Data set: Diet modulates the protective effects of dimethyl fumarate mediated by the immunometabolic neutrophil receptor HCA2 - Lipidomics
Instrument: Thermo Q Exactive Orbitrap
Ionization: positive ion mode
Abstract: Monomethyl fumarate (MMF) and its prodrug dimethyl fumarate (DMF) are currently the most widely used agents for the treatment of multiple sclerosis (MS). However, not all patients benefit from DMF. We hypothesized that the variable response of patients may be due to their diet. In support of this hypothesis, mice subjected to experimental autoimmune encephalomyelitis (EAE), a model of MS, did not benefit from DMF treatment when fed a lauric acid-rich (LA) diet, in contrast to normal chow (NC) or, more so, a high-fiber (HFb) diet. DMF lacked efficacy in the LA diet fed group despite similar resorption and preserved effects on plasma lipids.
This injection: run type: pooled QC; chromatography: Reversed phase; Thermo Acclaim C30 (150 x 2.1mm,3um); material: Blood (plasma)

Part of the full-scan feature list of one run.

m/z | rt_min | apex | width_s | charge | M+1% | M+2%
742.609 | 13.06 | 1.6e6 | 23 | 1 | 53 | -
1689.245 | 13.06 | 1.4e6 | 16 | 1 | 100 | -
822.124 | 13.06 | 1.4e6 | 10 | - | - | -
1272.389 | 13.06 | 1.2e6 | 13 | 2 | 193 | -
1678.219 | 13.06 | 1.2e6 | 16 | - | - | -
1284.419 | 13.06 | 1.1e6 | 10 | 2 | 83 | -
751.526 | 13.06 | 1.0e6 | 33 | 1 | 66 | -
1306.887 | 13.06 | 7.9e5 | 26 | - | - | -
1258.918 | 13.06 | 5.4e5 | 13 | - | - | -
864.647 | 13.12 | 9.9e6 | 20 | 1 | 58 | 18
946.574 | 13.12 | 2.7e6 | 20 | 1 | 45 | -
895.577 | 13.12 | 2.0e6 | 23 | 1 | 45 | -
901.637 | 13.12 | 1.7e6 | 23 | 1 | 54 | -
892.603 | 13.12 | 1.4e6 | 16 | - | - | -
868.556 | 13.12 | 1.3e6 | 20 | 1 | 54 | 44
847.663 | 13.12 | 8.8e5 | 36 | - | - | -
734.606 | 13.12 | 7.1e5 | 20 | - | - | -
822.598 | 13.12 | 4.9e5 | 26 | - | - | -
804.631 | 13.18 | 2.7e6 | 17 | 1 | 46 | 16
1592.244 | 13.18 | 1.8e6 | 10 | 1 | 90 | -
764.641 | 13.18 | 1.4e6 | 17 | - | - | -
1014.562 | 13.18 | 1.3e6 | 26 | - | - | -
782.654 | 13.18 | 1.2e6 | 14 | - | - | -
886.628 | 13.18 | 1.1e6 | 20 | 1 | 55 | -
984.706 | 13.18 | 1.0e6 | 14 | - | - | -
1189.791 | 13.18 | 9.0e5 | 14 | - | - | -
1648.209 | 13.18 | 7.5e5 | 17 | 1 | 137 | -
1167.811 | 13.18 | 6.5e5 | 14 | - | - | -
1692.201 | 13.18 | 6.5e5 | 20 | - | - | -
1082.548 | 13.18 | 6.4e5 | 25 | 1 | 46 | -
1481.145 | 13.18 | 5.1e5 | 17 | - | - | -
1028.576 | 13.18 | 4.5e5 | 14 | - | - | -
936.544 | 13.18 | 3.6e5 | 25 | - | - | -
1482.905 | 13.23 | 1.4e6 | 14 | 1 | 87 | 75
691.529 | 13.23 | 1.3e6 | 17 | 1 | 50 | -
1595.246 | 13.23 | 1.3e6 | 17 | - | - | -
823.604 | 13.23 | 9.9e5 | 17 | - | - | -
929.732 | 13.23 | 9.1e5 | 14 | 1 | 60 | -
1504.886 | 13.23 | 7.8e5 | 14 | 1 | 78 | -
1499.930 | 13.23 | 7.5e5 | 14 | 1 | 97 | 93
1231.421 | 13.23 | 4.4e5 | 14 | - | - | -
918.618 | 13.23 | 4.3e5 | 19 | - | - | -
663.575 | 13.23 | 3.2e5 | 29 | - | - | -
769.594 | 13.23 | 2.6e5 | 16 | - | - | -
860.614 | 13.29 | 1.1e7 | 16 | 1 | 54 | 24
822.636 | 13.29 | 1.0e7 | 19 | 1 | 59 | -
1398.150 | 13.29 | 8.5e6 | 12 | 1 | 77 | 39
730.575 | 13.29 | 6.5e6 | 13 | 1 | 43 | 10
904.602 | 13.29 | 6.4e6 | 22 | 1 | 45 | 16
778.577 | 13.29 | 5.4e6 | 16 | 1 | 49 | -
1424.165 | 13.29 | 4.7e6 | 12 | 1 | 77 | 41
589.556 | 13.29 | 2.9e6 | 13 | 1 | 38 | -
698.256 | 13.29 | 2.8e6 | 13 | 1 | 65 | 45
844.619 | 13.29 | 2.5e6 | 19 | 1 | 60 | -
738.625 | 13.29 | 2.1e6 | 12 | 1 | 47 | 17
756.636 | 13.29 | 1.7e6 | 12 | 1 | 54 | -
852.589 | 13.29 | 1.5e6 | 16 | 1 | 45 | 18
1628.253 | 13.29 | 1.4e6 | 17 | 1 | 85 | -
752.557 | 13.29 | 1.2e6 | 13 | 1 | 53 | -
928.602 | 13.29 | 1.2e6 | 19 | 1 | 65 | -
832.582 | 13.29 | 1.0e6 | 31 | 1 | 57 | -
800.558 | 13.29 | 9.7e5 | 16 | 1 | 47 | -
848.614 | 13.29 | 8.7e5 | 29 | 1 | 81 | -
576.571 | 13.29 | 8.5e5 | 12 | - | - | -
1448.165 | 13.29 | 7.5e5 | 12 | - | - | -
921.593 | 13.29 | 7.4e5 | 38 | 1 | 43 | -
968.712 | 13.29 | 6.9e5 | 28 | 1 | 72 | -
774.541 | 13.29 | 6.6e5 | 13 | 1 | 42 | -
894.572 | 13.29 | 6.4e5 | 45 | - | - | -
1421.202 | 13.29 | 6.0e5 | 10 | - | - | -
760.621 | 13.29 | 5.7e5 | 24 | 1 | 66 | -
1573.269 | 13.29 | 4.7e5 | 13 | - | - | -
759.611 | 13.29 | 2.8e5 | 20 | - | - | -
1031.551 | 13.29 | 2.3e5 | 21 | - | - | -
1198.092 | 13.35 | 1.3e7 | 12 | 1 | 73 | 32
570.548 | 13.35 | 1.2e7 | 12 | 1 | 38 | 10
605.585 | 13.35 | 6.8e6 | 12 | 1 | 39 | 9
778.619 | 13.35 | 3.6e6 | 12 | 1 | 45 | -
609.534 | 13.35 | 3.0e6 | 15 | - | - | -
808.585 | 13.35 | 2.7e6 | 45 | - | - | -
1197.086 | 13.35 | 1.7e6 | 9 | - | - | -
626.514 | 13.35 | 1.6e6 | 12 | 1 | 29 | -
1395.188 | 13.35 | 1.5e6 | 12 | 1 | 97 | -
875.624 | 13.35 | 1.4e6 | 19 | 1 | 47 | 19
346.333 | 13.35 | 8.8e5 | 9 | - | - | -
569.542 | 13.35 | 7.8e5 | 9 | - | - | -
299.258 | 13.35 | 7.0e5 | 9 | - | - | -
780.554 | 13.35 | 5.7e5 | 72 | 1 | 69 | -
678.529 | 13.35 | 5.4e5 | 12 | - | - | -
900.684 | 13.35 | 5.0e5 | 15 | 1 | 55 | -
642.516 | 13.35 | 4.9e5 | 30 | - | - | -
772.586 | 13.35 | 4.4e5 | 28 | - | - | -
804.554 | 13.35 | 3.5e5 | 33 | 1 | 50 | -
858.600 | 13.35 | 3.4e5 | 26 | - | - | -
777.541 | 13.35 | 3.3e5 | 20 | - | - | -
746.571 | 13.40 | 6.7e6 | 15 | 1 | 44 | 10
798.638 | 13.40 | 5.9e6 | 20 | 1 | 50 | 10
605.551 | 13.40 | 3.4e6 | 15 | 1 | 41 | -
780.628 | 13.40 | 1.8e6 | 20 | - | - | -
768.554 | 13.40 | 1.4e6 | 15 | 1 | 43 | -
